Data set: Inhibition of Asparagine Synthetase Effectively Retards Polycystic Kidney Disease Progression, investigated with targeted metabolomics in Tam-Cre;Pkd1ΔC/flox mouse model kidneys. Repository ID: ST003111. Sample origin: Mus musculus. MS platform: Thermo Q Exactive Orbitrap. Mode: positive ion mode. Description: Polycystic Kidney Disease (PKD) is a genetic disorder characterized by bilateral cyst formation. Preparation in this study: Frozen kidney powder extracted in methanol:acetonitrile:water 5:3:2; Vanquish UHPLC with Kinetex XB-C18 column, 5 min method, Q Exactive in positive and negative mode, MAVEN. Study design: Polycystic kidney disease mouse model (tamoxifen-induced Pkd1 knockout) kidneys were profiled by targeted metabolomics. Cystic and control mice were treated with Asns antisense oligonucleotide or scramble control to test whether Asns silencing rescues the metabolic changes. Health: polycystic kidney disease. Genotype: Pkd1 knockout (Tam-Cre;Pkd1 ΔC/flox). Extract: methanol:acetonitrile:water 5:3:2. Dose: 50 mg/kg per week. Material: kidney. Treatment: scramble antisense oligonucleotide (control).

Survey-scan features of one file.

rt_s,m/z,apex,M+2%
151,375.251,1.1e5,-
151,447.272,1.1e5,-
151,370.295,9.1e4,-
151,558.403,8.4e4,-
152,144.982,7.4e5,-
152,551.395,2.8e5,-
152,553.873,1.6e5,-
152,536.390,1.1e5,-
152,454.374,1.5e5,-
152,459.329,8.0e4,-
152,529.382,3.3e5,-
152,531.860,2.2e5,-
152,514.377,9.5e4,-
152,214.217,9.3e4,-
152,399.218,7.7e4,-
152,377.236,7.4e4,-
153,410.348,1.6e5,-
153,415.303,1.5e5,-
153,507.369,4.3e5,-
153,509.846,2.4e5,-
153,366.321,2.1e5,-
153,492.364,9.1e4,-
153,748.528,4.7e5,-
153,569.364,2.1e5,-
153,371.277,2.0e5,-
153,322.295,1.7e5,-
153,368.425,1.3e5,-
153,470.350,1.2e5,-
153,463.131,1.0e5,-
153,781.558,8.7e4,-
153,472.828,8.4e4,-
153,349.295,7.2e4,-
153,835.604,7.1e4,-
153,747.610,7.0e4,-
153,485.356,5.4e5,-
153,487.833,3.2e5,-
153,576.466,2.6e5,-
153,327.251,2.3e5,-
153,305.269,1.1e5,-
153,794.569,8.3e4,-
154,465.820,3.7e5,-
154,463.343,5.6e5,-
154,468.298,6.9e4,-
154,181.145,9.0e4,-
154,110.071,1.4e6,-
154,87.092,1.4e6,-
154,128.118,1.1e6,-
154,101.071,1.0e6,-
154,97.076,9.6e5,-
154,126.103,9.0e5,-
154,111.092,7.6e5,-
154,112.087,5.0e5,-
154,443.807,3.7e5,-
154,99.092,3.4e5,-
154,151.098,3.2e5,-
154,441.329,2.3e5,-
154,76.039,1.8e5,-
154,140.118,1.7e5,-
154,152.118,1.5e5,-
154,101.108,1.5e5,-
154,689.524,1.3e5,-
154,864.625,1.3e5,-
154,302.215,1.3e5,-
154,446.285,1.1e5,-
154,577.469,1.1e5,-
155,224.056,4.1e5,-
155,104.107,9.3e4,-
155,86.097,7.5e4,-
155,820.599,2.0e5,-
155,421.794,1.3e5,-
155,555.397,8.9e4,-
155,533.403,7.8e4,-
155,228.232,7.0e4,-
155,424.272,6.7e4,-
155,100.063,1.9e5,-
156,70.065,3.1e5,-
156,776.575,2.4e5,-
156,125.107,2.0e5,-
156,121.064,1.6e5,-
156,100.059,1.2e5,-
156,370.295,8.7e4,-
156,71.060,7.6e4,-
156,378.321,2.9e5,-
156,781.529,8.8e4,-
156,654.332,8.3e5,-
156,561.397,6.3e5,-
156,732.547,5.6e5,-
156,637.305,5.1e5,-
156,659.287,3.7e5,-
156,682.364,2.5e5,-
156,737.503,1.9e5,-
156,305.303,1.2e5,-
156,564.429,8.5e4,-
157,680.348,1.5e5,-
157,187.112,9.9e4,-
157,688.521,7.2e5,9
157,202.135,5.4e5,-
157,693.476,2.2e5,-
157,218.130,9.8e4,-
157,517.371,8.5e5,7
157,111.522,1.0e5,-
157,201.127,9.5e4,-
157,540.447,8.2e4,-
157,533.345,7.9e4,-
157,496.421,2.1e5,-
157,451.363,8.1e4,-
158,644.495,1.2e6,7
158,649.450,3.4e5,-
158,450.379,8.4e4,-
158,473.345,1.6e6,5
158,605.424,5.1e5,-
158,454.389,4.4e5,-
158,430.389,3.4e5,-
158,452.395,2.1e5,-
158,569.385,1.4e5,-
158,702.563,1.4e5,-
158,398.233,1.3e5,-
158,195.123,1.1e5,-
158,407.279,9.9e4,-
158,489.319,9.7e4,-
158,621.398,9.3e4,-
158,239.149,7.8e4,-
158,826.537,6.9e4,-
158,600.468,1.7e6,8
158,126.103,8.0e5,-
158,478.293,1.9e5,-
158,114.103,1.3e5,-
158,66.719,7.9e4,-
158,119.082,7.1e4,-
159,431.392,1.1e5,-
159,577.371,9.9e4,-
159,427.245,2.3e5,-
159,422.290,9.0e4,-
159,405.264,6.8e4,-
160,517.371,7.4e5,-
160,139.098,7.1e4,-
160,361.366,3.3e5,-
161,360.362,1.2e6,-
161,407.336,1.7e5,-
161,387.268,1.5e5,-
161,270.316,9.3e4,-
161,300.272,8.1e4,-
161,104.107,8.1e4,-
161,431.755,6.7e4,-
161,796.526,6.6e4,-
161,406.353,1.0e5,-
161,445.293,9.1e4,-
161,111.522,7.9e4,-
161,720.590,7.7e4,-
161,363.311,6.4e5,-
161,408.368,2.8e5,-
161,401.266,7.4e4,-
162,364.342,3.8e5,-
162,111.522,7.5e4,-
162,319.284,1.1e6,-
162,362.327,1.5e5,-
162,357.240,1.0e5,-
163,354.246,3.4e5,-
163,702.536,1.1e5,-
163,99.014,7.4e4,-
163,297.240,1.3e5,-
163,151.098,2.6e5,-
163,128.082,7.6e4,-
164,658.510,3.0e5,11
164,663.466,7.6e4,-
164,427.245,1.0e5,-
164,179.093,6.3e5,-
164,216.151,1.3e5,-
164,175.098,1.4e5,-
164,471.329,7.7e4,-
165,614.484,7.2e5,7
165,123.079,7.2e5,-
165,619.439,2.1e5,-
165,352.321,6.8e4,-
165,575.413,5.3e5,-
165,469.313,1.1e5,-
165,427.303,1.1e5,-
165,464.358,8.9e4,-
165,596.510,8.3e4,-
165,591.387,8.1e4,-
165,777.562,6.9e4,-
165,383.277,9.4e4,-
166,300.290,1.1e5,-
166,554.463,7.3e4,-
166,531.387,7.0e5,-
166,316.231,1.9e5,-
166,572.464,1.0e5,-
166,764.559,8.6e4,-
166,852.552,8.1e4,-
166,503.335,1.1e5,-
166,547.361,8.6e4,-
166,528.309,6.8e4,-
166,487.361,1.7e6,-
166,774.543,4.7e5,-
166,510.436,2.2e5,-
166,400.379,1.7e5,-
166,160.074,1.4e5,-
166,188.093,9.7e4,-
166,465.379,7.7e4,-
167,466.410,2.0e5,-
